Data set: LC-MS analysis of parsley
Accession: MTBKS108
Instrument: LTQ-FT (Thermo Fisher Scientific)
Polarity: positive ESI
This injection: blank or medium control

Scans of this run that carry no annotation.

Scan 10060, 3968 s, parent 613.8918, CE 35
224.999 (41), 306.264 (25), 325.156 (55), 367.285 (97), 371.318 (32), 373.107 (26), 413.295 (88), 439.296 (46), 441.313 (64), 469.340 (26), 483.291 (91), 495.589 (58), 497.472 (35), 509.003 (66), 513.654 (23), 541.342 (23), 553.419 (100), 567.059 (35), 569.057 (23), 594.517 (55), 595.216 (34), 596.773 (59)

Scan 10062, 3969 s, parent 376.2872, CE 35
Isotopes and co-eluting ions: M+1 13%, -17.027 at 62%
107.032 (10), 123.098 (12), 127.024 (7), 141.173 (8), 168.899 (10), 197.160 (5), 204.092 (6), 225.019 (13), 227.049 (12), 283.920 (15), 300.340 (8), 302.270 (14), 313.119 (13), 317.039 (8), 327.370 (26), 330.177 (15), 340.852 (21), 344.951 (14), 350.280 (33), 352.745 (5), 358.675 (100), 359.654 (17)

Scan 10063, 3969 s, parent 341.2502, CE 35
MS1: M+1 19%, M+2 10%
109.049 (3), 135.127 (3), 247.278 (5), 323.196 (100)

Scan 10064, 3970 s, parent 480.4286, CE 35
286.003 (17), 333.309 (16), 334.254 (14), 341.293 (11), 350.262 (14), 351.271 (25), 363.156 (21), 381.335 (11), 393.290 (13), 406.388 (14), 423.252 (17), 427.228 (26), 434.110 (48), 436.166 (24), 439.198 (14), 440.681 (17), 444.123 (33), 449.279 (22), 462.256 (100), 463.264 (41), 466.242 (11), 471.122 (12)

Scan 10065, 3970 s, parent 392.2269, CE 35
123.110 (3), 148.975 (100), 149.967 (65), 154.921 (3), 159.079 (4), 166.951 (50), 167.837 (9), 221.205 (5), 221.969 (3), 262.156 (5), 279.802 (36), 289.052 (4), 318.160 (4), 332.244 (4), 339.022 (4), 340.976 (4), 343.151 (15), 346.405 (6), 348.198 (5), 356.960 (9), 364.280 (6), 374.402 (57)

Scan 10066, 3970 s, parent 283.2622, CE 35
95.006 (20), 97.003 (5), 107.067 (11), 109.081 (17), 121.073 (12), 123.066 (10), 134.953 (22), 149.065 (17), 151.122 (7), 164.943 (7), 177.150 (7), 181.195 (8), 223.030 (6), 225.082 (7), 237.079 (5), 241.212 (8), 241.971 (10), 247.141 (42), 255.183 (6), 265.191 (100), 266.702 (8), 268.111 (5)

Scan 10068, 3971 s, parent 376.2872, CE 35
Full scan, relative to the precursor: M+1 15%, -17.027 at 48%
112.959 (12), 169.093 (10), 181.071 (13), 213.158 (9), 217.144 (9), 222.996 (18), 227.113 (14), 237.184 (12), 270.244 (19), 293.116 (13), 318.034 (9), 323.029 (26), 326.075 (13), 327.116 (19), 330.290 (14), 334.878 (36), 341.211 (100), 345.080 (20), 345.820 (8), 358.285 (34), 359.061 (70), 367.824 (9)

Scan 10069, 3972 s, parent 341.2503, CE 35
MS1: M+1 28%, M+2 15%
135.049 (5), 247.308 (5), 323.259 (100)

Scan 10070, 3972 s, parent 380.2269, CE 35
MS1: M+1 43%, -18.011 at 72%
198.167 (4), 230.947 (7), 239.832 (4), 249.914 (4), 260.930 (3), 263.093 (4), 269.136 (3), 281.065 (3), 284.233 (6), 293.057 (6), 296.230 (4), 318.041 (4), 321.271 (3), 322.359 (10), 334.979 (4), 339.033 (3), 344.990 (13), 349.038 (4), 362.208 (100), 363.182 (35), 371.350 (7)

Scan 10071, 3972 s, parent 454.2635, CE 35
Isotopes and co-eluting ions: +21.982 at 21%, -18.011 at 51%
203.111 (9), 217.263 (12), 245.276 (28), 261.203 (23), 279.063 (8), 280.119 (18), 323.173 (34), 340.364 (8), 352.393 (9), 353.173 (20), 365.151 (13), 370.441 (10), 375.100 (11), 379.215 (12), 392.287 (8), 393.192 (10), 394.368 (36), 408.183 (11), 412.210 (10), 412.961 (30), 436.283 (100), 437.349 (15)

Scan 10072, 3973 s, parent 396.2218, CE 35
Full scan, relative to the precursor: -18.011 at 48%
128.909 (4), 177.939 (5), 184.008 (4), 220.212 (4), 256.113 (6), 282.048 (4), 337.171 (8), 338.048 (3), 351.044 (5), 355.342 (8), 359.425 (3), 360.037 (4), 377.341 (17), 378.360 (100), 379.368 (14)

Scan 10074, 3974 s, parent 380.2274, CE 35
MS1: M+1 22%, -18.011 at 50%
207.075 (11), 218.777 (9), 232.034 (10), 234.100 (12), 254.061 (8), 265.982 (16), 267.980 (15), 271.920 (18), 283.280 (14), 286.320 (18), 288.971 (9), 292.187 (16), 296.207 (19), 297.143 (12), 321.148 (11), 334.401 (15), 336.187 (9), 338.194 (8), 345.223 (45), 348.283 (11), 362.307 (100), 363.301 (38)

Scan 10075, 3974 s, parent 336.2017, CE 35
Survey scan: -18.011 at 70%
99.025 (12), 111.048 (8), 114.905 (14), 123.019 (22), 157.099 (8), 169.062 (25), 172.965 (7), 201.983 (7), 236.792 (10), 245.018 (8), 251.200 (12), 258.990 (10), 259.875 (9), 260.753 (13), 276.934 (11), 278.137 (8), 281.215 (10), 300.156 (25), 301.037 (34), 307.991 (8), 318.291 (100), 318.969 (43)

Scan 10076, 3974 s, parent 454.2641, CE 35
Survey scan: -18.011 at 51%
136.934 (6), 282.059 (5), 284.208 (5), 296.298 (11), 316.002 (9), 321.251 (5), 364.222 (9), 366.351 (5), 381.757 (5), 383.346 (9), 392.455 (8), 394.980 (14), 401.245 (8), 402.351 (13), 404.156 (7), 408.358 (10), 409.262 (6), 411.913 (6), 413.256 (7), 416.843 (4), 431.766 (4), 436.107 (100)

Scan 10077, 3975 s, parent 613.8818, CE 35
176.823 (26), 237.078 (22), 310.938 (28), 337.261 (35), 339.053 (41), 351.077 (37), 365.146 (60), 367.176 (81), 426.751 (30), 439.507 (67), 440.286 (30), 455.460 (44), 480.287 (38), 515.193 (99), 526.007 (54), 535.403 (35), 539.161 (62), 553.332 (49), 565.286 (25), 567.720 (40), 595.716 (100), 596.700 (97)

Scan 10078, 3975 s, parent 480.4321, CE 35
157.152 (12), 236.026 (18), 345.306 (20), 351.744 (50), 365.215 (14), 366.112 (20), 392.142 (24), 407.680 (24), 420.367 (42), 422.239 (13), 423.283 (15), 428.872 (15), 434.479 (52), 436.308 (19), 439.034 (17), 444.228 (45), 449.552 (12), 451.684 (13), 452.994 (18), 462.170 (100), 462.854 (32), 463.457 (18)

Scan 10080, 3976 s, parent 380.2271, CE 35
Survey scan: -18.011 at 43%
123.020 (4), 125.064 (6), 154.827 (4), 167.218 (5), 190.217 (5), 223.231 (5), 251.103 (4), 255.190 (8), 262.266 (3), 320.317 (4), 321.162 (6), 336.914 (6), 339.330 (13), 343.227 (3), 344.390 (7), 345.117 (5), 348.181 (10), 349.402 (3), 350.215 (5), 362.316 (100), 363.157 (17), 364.302 (4)

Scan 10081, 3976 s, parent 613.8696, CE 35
193.038 (27), 279.164 (100), 292.877 (26), 295.164 (50), 296.206 (22), 338.118 (26), 349.167 (25), 365.145 (29), 389.451 (29), 423.398 (37), 425.126 (27), 427.467 (34), 439.369 (37), 446.241 (43), 457.557 (32), 525.247 (53), 554.434 (25), 555.328 (54), 581.756 (22), 595.506 (57), 596.637 (24), 604.306 (61)

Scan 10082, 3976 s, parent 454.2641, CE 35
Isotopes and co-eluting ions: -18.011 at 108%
181.067 (7), 268.242 (8), 281.251 (9), 287.175 (8), 294.044 (9), 324.125 (15), 335.853 (10), 350.062 (9), 363.787 (7), 390.432 (9), 394.274 (26), 396.330 (11), 402.927 (8), 408.073 (9), 409.114 (8), 413.089 (15), 416.406 (9), 418.131 (19), 418.895 (10), 436.315 (100), 437.311 (11), 438.849 (17)

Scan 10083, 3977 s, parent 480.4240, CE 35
178.779 (9), 224.921 (7), 251.137 (18), 281.257 (8), 310.908 (11), 330.281 (11), 351.128 (11), 392.238 (22), 393.299 (13), 406.295 (21), 420.158 (15), 421.398 (10), 422.414 (18), 423.174 (22), 431.153 (10), 434.215 (23), 444.010 (16), 445.260 (13), 451.295 (7), 462.407 (100), 463.359 (32), 464.085 (9)

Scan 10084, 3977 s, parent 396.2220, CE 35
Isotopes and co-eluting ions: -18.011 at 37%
133.110 (3), 234.999 (8), 301.689 (3), 307.131 (4), 308.266 (6), 336.141 (12), 342.287 (4), 354.160 (3), 355.144 (3), 360.258 (4), 377.330 (41), 378.272 (100), 379.271 (25)

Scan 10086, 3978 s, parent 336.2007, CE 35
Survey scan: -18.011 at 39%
97.007 (4), 98.908 (11), 100.938 (11), 111.024 (13), 123.133 (16), 127.064 (5), 134.967 (7), 169.046 (10), 195.186 (5), 201.009 (17), 202.885 (4), 259.009 (9), 279.173 (8), 290.101 (8), 291.298 (4), 295.225 (6), 299.093 (5), 300.140 (19), 300.968 (16), 318.109 (100), 319.029 (32), 320.050 (9)

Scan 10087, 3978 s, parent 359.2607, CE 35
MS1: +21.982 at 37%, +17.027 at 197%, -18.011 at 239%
121.046 (3), 210.989 (3), 269.801 (4), 296.212 (8), 298.917 (6), 300.879 (3), 313.166 (6), 323.229 (12), 331.186 (4), 336.080 (6), 341.212 (100), 342.199 (6), 350.666 (4)

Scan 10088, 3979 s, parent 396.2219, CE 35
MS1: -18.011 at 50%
180.130 (3), 238.088 (5), 243.861 (4), 249.291 (3), 294.344 (8), 295.193 (6), 336.234 (8), 338.299 (11), 350.196 (5), 361.162 (5), 367.324 (4), 376.252 (5), 378.160 (100), 379.225 (22), 380.194 (5)

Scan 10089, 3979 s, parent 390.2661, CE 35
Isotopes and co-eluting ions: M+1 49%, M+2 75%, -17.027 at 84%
157.166 (8), 208.832 (8), 213.064 (8), 237.034 (7), 266.942 (10), 271.268 (7), 272.781 (9), 282.213 (6), 305.214 (7), 308.958 (9), 320.313 (13), 323.195 (12), 327.244 (7), 331.973 (9), 341.217 (100), 341.862 (9), 344.088 (15), 355.167 (26), 367.775 (9), 371.399 (12), 372.282 (58), 373.125 (43)

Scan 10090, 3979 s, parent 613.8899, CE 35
179.163 (16), 181.206 (28), 255.028 (22), 269.297 (21), 338.870 (15), 367.182 (17), 371.363 (17), 405.373 (15), 451.360 (23), 469.178 (24), 483.482 (17), 494.947 (19), 509.815 (19), 524.112 (16), 525.417 (34), 539.236 (40), 552.692 (31), 553.647 (33), 556.165 (30), 573.195 (24), 595.230 (100), 596.413 (67)

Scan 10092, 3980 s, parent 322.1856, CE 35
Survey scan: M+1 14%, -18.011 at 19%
99.066 (10), 111.102 (15), 112.978 (7), 208.996 (4), 263.120 (3), 275.888 (3), 281.070 (5), 286.125 (4), 286.812 (14), 304.019 (100), 305.232 (5)

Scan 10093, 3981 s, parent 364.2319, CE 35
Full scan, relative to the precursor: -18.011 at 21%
119.039 (6), 141.119 (12), 147.043 (5), 171.108 (4), 177.078 (4), 180.051 (10), 181.045 (4), 194.181 (4), 196.776 (4), 218.242 (4), 243.029 (6), 250.139 (10), 264.035 (4), 292.042 (7), 305.158 (6), 306.241 (6), 315.199 (6), 320.127 (6), 329.377 (6), 336.357 (14), 346.258 (100), 347.194 (11)

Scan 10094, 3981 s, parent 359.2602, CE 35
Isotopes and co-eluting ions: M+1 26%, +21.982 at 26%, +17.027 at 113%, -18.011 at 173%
150.174 (3), 163.065 (4), 216.196 (4), 229.038 (4), 230.960 (3), 246.148 (4), 249.246 (4), 251.142 (11), 282.265 (6), 297.998 (4), 299.097 (6), 323.050 (9), 324.223 (9), 341.131 (100), 342.062 (4)

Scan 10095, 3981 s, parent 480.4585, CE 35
161.196 (12), 165.093 (18), 215.070 (14), 236.981 (11), 268.248 (13), 283.117 (11), 308.247 (21), 324.874 (15), 349.217 (11), 363.407 (11), 367.791 (12), 386.848 (17), 398.723 (11), 403.382 (18), 416.024 (17), 426.705 (11), 430.355 (25), 444.717 (23), 458.954 (25), 462.304 (100), 463.193 (99), 480.453 (14)

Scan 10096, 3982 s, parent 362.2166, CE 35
110.982 (9), 133.059 (9), 162.964 (7), 165.151 (8), 169.032 (12), 174.160 (14), 185.002 (8), 191.151 (12), 194.970 (8), 244.166 (7), 254.995 (9), 276.229 (10), 278.250 (8), 285.261 (15), 289.187 (7), 295.222 (13), 316.364 (14), 321.377 (8), 326.705 (52), 338.776 (8), 344.304 (100), 345.207 (40)

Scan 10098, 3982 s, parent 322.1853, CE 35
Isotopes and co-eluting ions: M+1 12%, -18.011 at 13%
94.873 (15), 96.959 (5), 98.980 (4), 101.088 (5), 110.948 (19), 113.013 (9), 122.930 (5), 137.106 (4), 234.287 (5), 237.213 (6), 248.127 (3), 264.117 (6), 265.173 (4), 266.119 (5), 276.083 (7), 278.052 (4), 281.163 (5), 286.327 (11), 287.201 (4), 293.875 (7), 303.926 (100), 305.009 (14)

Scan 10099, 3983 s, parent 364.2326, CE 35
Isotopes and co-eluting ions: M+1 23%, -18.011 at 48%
122.957 (8), 159.118 (7), 167.169 (19), 173.112 (6), 175.078 (5), 181.031 (6), 182.923 (7), 201.234 (8), 229.092 (6), 233.065 (5), 241.198 (4), 251.988 (7), 276.211 (8), 287.105 (15), 292.890 (19), 306.334 (10), 310.384 (11), 320.246 (37), 344.659 (6), 346.210 (100), 347.149 (6), 354.852 (5)

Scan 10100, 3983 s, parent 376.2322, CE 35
123.048 (17), 125.014 (11), 148.956 (22), 156.804 (15), 161.902 (10), 164.121 (8), 169.073 (21), 262.929 (11), 284.898 (14), 294.155 (10), 300.097 (17), 300.758 (8), 309.230 (12), 315.732 (22), 319.307 (14), 320.214 (8), 335.020 (11), 341.386 (29), 344.210 (14), 345.051 (9), 358.312 (100), 359.185 (42)

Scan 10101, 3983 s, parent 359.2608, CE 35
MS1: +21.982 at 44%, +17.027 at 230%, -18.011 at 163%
113.062 (6), 251.277 (10), 260.947 (3), 270.914 (6), 301.229 (7), 313.235 (4), 323.298 (23), 330.909 (3), 341.184 (100), 341.994 (9)

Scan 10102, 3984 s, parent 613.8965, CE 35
182.981 (20), 220.923 (21), 225.106 (22), 237.203 (26), 283.150 (24), 292.069 (30), 367.395 (21), 425.077 (31), 441.650 (20), 466.986 (25), 483.546 (26), 489.932 (28), 525.206 (42), 540.454 (40), 541.447 (22), 549.654 (21), 553.471 (30), 555.231 (20), 555.868 (18), 572.798 (38), 581.319 (24), 595.323 (100)

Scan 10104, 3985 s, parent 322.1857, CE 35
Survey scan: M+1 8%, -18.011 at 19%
97.037 (4), 98.896 (15), 111.003 (40), 113.017 (13), 137.167 (6), 156.042 (9), 220.083 (3), 248.263 (4), 258.229 (3), 260.066 (5), 276.110 (9), 281.082 (8), 285.981 (15), 286.859 (7), 294.030 (6), 298.781 (4), 301.671 (3), 303.947 (100), 304.978 (19)

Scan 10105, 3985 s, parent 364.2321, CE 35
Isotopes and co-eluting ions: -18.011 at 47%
123.133 (7), 124.907 (10), 135.150 (10), 141.016 (7), 150.949 (8), 169.033 (13), 210.190 (8), 212.230 (7), 235.103 (5), 241.835 (12), 290.045 (22), 293.091 (6), 295.140 (28), 304.316 (8), 315.228 (7), 319.105 (12), 323.196 (7), 328.129 (25), 329.106 (22), 344.042 (5), 346.344 (100), 347.184 (21)

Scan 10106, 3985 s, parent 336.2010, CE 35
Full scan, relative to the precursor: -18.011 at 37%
110.923 (11), 115.058 (14), 120.985 (7), 123.068 (23), 126.826 (6), 139.069 (7), 140.959 (15), 169.089 (21), 178.864 (6), 195.071 (8), 200.898 (8), 250.980 (9), 260.743 (13), 272.256 (14), 278.293 (7), 289.800 (9), 292.139 (14), 301.114 (18), 305.192 (13), 317.229 (13), 318.121 (100), 318.988 (62)

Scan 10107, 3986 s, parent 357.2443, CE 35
227.106 (4), 238.262 (3), 245.262 (6), 315.863 (4), 320.975 (5), 339.195 (100)

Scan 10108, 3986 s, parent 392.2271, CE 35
148.933 (100), 150.071 (49), 167.031 (16), 168.131 (22), 237.080 (5), 260.146 (7), 279.265 (30), 280.044 (17), 297.364 (4), 299.215 (5), 306.175 (5), 308.077 (4), 328.918 (4), 342.346 (5), 345.964 (4), 347.262 (4), 348.384 (6), 355.849 (4), 363.029 (6), 368.703 (4), 374.222 (59), 375.123 (28)

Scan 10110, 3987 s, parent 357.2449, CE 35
173.119 (3), 263.149 (5), 321.211 (14), 339.261 (100)

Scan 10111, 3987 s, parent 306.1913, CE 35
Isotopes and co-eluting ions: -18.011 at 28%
113.039 (6), 121.026 (6), 154.923 (5), 156.947 (7), 169.046 (14), 171.069 (6), 181.174 (5), 203.165 (5), 228.836 (4), 234.266 (5), 242.733 (12), 244.916 (5), 256.810 (5), 260.075 (28), 262.225 (8), 264.903 (42), 270.220 (10), 271.066 (17), 278.189 (4), 287.073 (6), 288.156 (84), 288.953 (100)

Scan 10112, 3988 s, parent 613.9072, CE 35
209.090 (20), 255.264 (27), 293.330 (26), 323.266 (22), 325.388 (40), 369.249 (22), 433.402 (28), 440.448 (37), 466.930 (69), 493.392 (40), 509.287 (21), 513.326 (30), 514.659 (27), 521.429 (43), 539.357 (62), 551.355 (22), 553.286 (62), 577.552 (39), 584.247 (24), 586.921 (31), 595.719 (100), 596.690 (27)

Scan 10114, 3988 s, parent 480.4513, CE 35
175.139 (14), 196.093 (11), 201.813 (11), 204.200 (10), 309.282 (16), 311.153 (9), 319.370 (9), 322.145 (22), 367.303 (11), 375.058 (9), 380.130 (13), 390.046 (9), 391.378 (14), 392.453 (32), 419.992 (13), 422.421 (12), 423.323 (18), 430.912 (18), 438.490 (12), 445.313 (16), 462.355 (100), 463.220 (24)

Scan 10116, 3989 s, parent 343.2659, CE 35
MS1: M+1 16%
307.260 (4), 325.260 (100)

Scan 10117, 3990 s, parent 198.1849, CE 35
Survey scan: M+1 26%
66.992 (17), 68.999 (36), 72.000 (14), 78.938 (16), 81.006 (50), 82.982 (97), 86.038 (11), 92.982 (40), 94.986 (43), 97.018 (100), 100.025 (37), 107.032 (58), 109.059 (15), 110.960 (23), 113.940 (26), 121.010 (34), 125.132 (17), 128.109 (27), 135.051 (16), 142.153 (11), 163.023 (20), 180.139 (28)

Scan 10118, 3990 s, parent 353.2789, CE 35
283.305 (10), 295.247 (6), 300.339 (32), 301.310 (23), 318.236 (100), 319.276 (13), 335.243 (62), 336.295 (55)

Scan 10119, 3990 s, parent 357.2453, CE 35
208.993 (3), 245.139 (6), 283.148 (3), 311.144 (3), 321.229 (10), 339.273 (100)

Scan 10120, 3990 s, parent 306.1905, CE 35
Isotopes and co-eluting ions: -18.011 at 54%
113.112 (24), 115.039 (11), 120.953 (5), 122.996 (6), 127.090 (5), 156.910 (23), 162.094 (13), 186.895 (5), 204.184 (5), 243.065 (8), 245.982 (6), 257.116 (7), 259.982 (15), 261.111 (6), 264.983 (42), 270.207 (12), 271.203 (17), 274.065 (5), 278.301 (17), 288.059 (100), 289.057 (90), 296.787 (6)

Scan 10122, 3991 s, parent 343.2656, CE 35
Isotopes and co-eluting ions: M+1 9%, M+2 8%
325.232 (100)

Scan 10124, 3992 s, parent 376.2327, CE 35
123.084 (15), 137.028 (16), 153.137 (10), 155.029 (8), 157.086 (20), 172.947 (12), 177.023 (9), 187.930 (11), 213.991 (11), 251.166 (13), 282.282 (9), 302.248 (10), 324.888 (11), 327.037 (18), 331.131 (10), 332.079 (9), 335.252 (11), 340.134 (12), 341.013 (42), 345.180 (11), 358.129 (40), 359.047 (100)

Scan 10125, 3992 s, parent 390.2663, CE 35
138.030 (3), 168.928 (4), 179.070 (5), 222.145 (5), 243.189 (5), 244.047 (4), 261.881 (4), 277.293 (5), 309.145 (4), 312.389 (3), 323.210 (18), 327.033 (7), 333.102 (10), 337.161 (7), 341.284 (100), 344.303 (15), 354.659 (9), 355.362 (5), 372.151 (37), 373.025 (49), 378.121 (5)

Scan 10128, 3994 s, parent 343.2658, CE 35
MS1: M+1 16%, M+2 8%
325.196 (100)

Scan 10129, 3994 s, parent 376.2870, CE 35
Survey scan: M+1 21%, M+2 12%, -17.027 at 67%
169.178 (7), 170.082 (13), 195.199 (7), 199.122 (14), 210.223 (12), 225.946 (10), 226.908 (5), 258.219 (7), 292.183 (10), 294.846 (18), 301.722 (8), 311.360 (15), 313.143 (5), 316.147 (10), 327.399 (9), 331.263 (10), 332.915 (5), 335.058 (16), 341.178 (37), 344.962 (16), 358.198 (66), 359.113 (100)

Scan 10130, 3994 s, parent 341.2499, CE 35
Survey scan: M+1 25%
135.126 (4), 247.270 (6), 305.279 (4), 323.251 (100)

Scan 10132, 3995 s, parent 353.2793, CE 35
265.241 (4), 275.286 (4), 283.245 (7), 290.151 (3), 295.188 (4), 300.262 (30), 301.323 (22), 318.266 (100), 319.356 (13), 335.239 (52), 336.293 (54)

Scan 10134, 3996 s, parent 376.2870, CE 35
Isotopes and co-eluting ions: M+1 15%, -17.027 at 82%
113.012 (8), 115.046 (11), 122.844 (20), 157.002 (13), 163.093 (12), 173.170 (14), 224.099 (11), 227.282 (10), 277.207 (9), 285.229 (10), 299.107 (15), 313.038 (12), 325.086 (16), 330.390 (21), 334.797 (26), 339.943 (15), 340.917 (54), 344.829 (9), 356.438 (28), 358.185 (100), 358.956 (68), 374.689 (10)

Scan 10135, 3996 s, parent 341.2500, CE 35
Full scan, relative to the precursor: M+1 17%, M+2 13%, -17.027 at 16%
109.010 (3), 121.033 (3), 247.267 (5), 305.114 (3), 323.228 (100)

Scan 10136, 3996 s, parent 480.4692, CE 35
157.041 (10), 179.129 (9), 195.122 (9), 281.339 (10), 287.007 (9), 295.303 (16), 302.863 (6), 321.226 (9), 333.359 (14), 351.139 (8), 364.246 (9), 420.275 (9), 421.752 (9), 424.906 (8), 427.280 (11), 431.338 (12), 439.261 (10), 440.040 (16), 443.868 (10), 444.841 (34), 462.453 (100), 463.288 (58)

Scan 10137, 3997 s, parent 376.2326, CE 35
123.098 (14), 168.108 (11), 195.056 (18), 201.076 (22), 208.883 (24), 281.133 (17), 292.855 (12), 296.074 (13), 300.670 (11), 313.249 (33), 314.103 (15), 318.657 (22), 319.355 (15), 327.152 (10), 330.368 (22), 334.728 (25), 340.362 (32), 345.266 (20), 348.298 (15), 358.174 (43), 358.786 (100), 359.414 (14)

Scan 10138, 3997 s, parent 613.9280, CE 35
209.245 (32), 244.024 (51), 262.094 (46), 285.982 (30), 308.897 (94), 317.123 (36), 325.212 (75), 365.401 (33), 406.927 (28), 410.044 (29), 426.381 (42), 448.537 (46), 453.408 (60), 491.980 (36), 546.870 (40), 550.078 (26), 551.607 (33), 553.647 (100), 570.421 (29), 577.997 (27), 595.224 (82), 596.040 (29)

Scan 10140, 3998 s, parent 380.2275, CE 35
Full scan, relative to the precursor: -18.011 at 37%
130.932 (7), 152.059 (8), 172.903 (8), 183.117 (16), 206.135 (13), 247.876 (8), 254.786 (11), 276.174 (7), 282.249 (10), 284.956 (8), 295.791 (18), 316.306 (13), 318.200 (12), 319.237 (22), 319.897 (8), 325.948 (8), 327.184 (11), 338.817 (19), 345.052 (11), 356.004 (9), 362.132 (100), 363.053 (65)
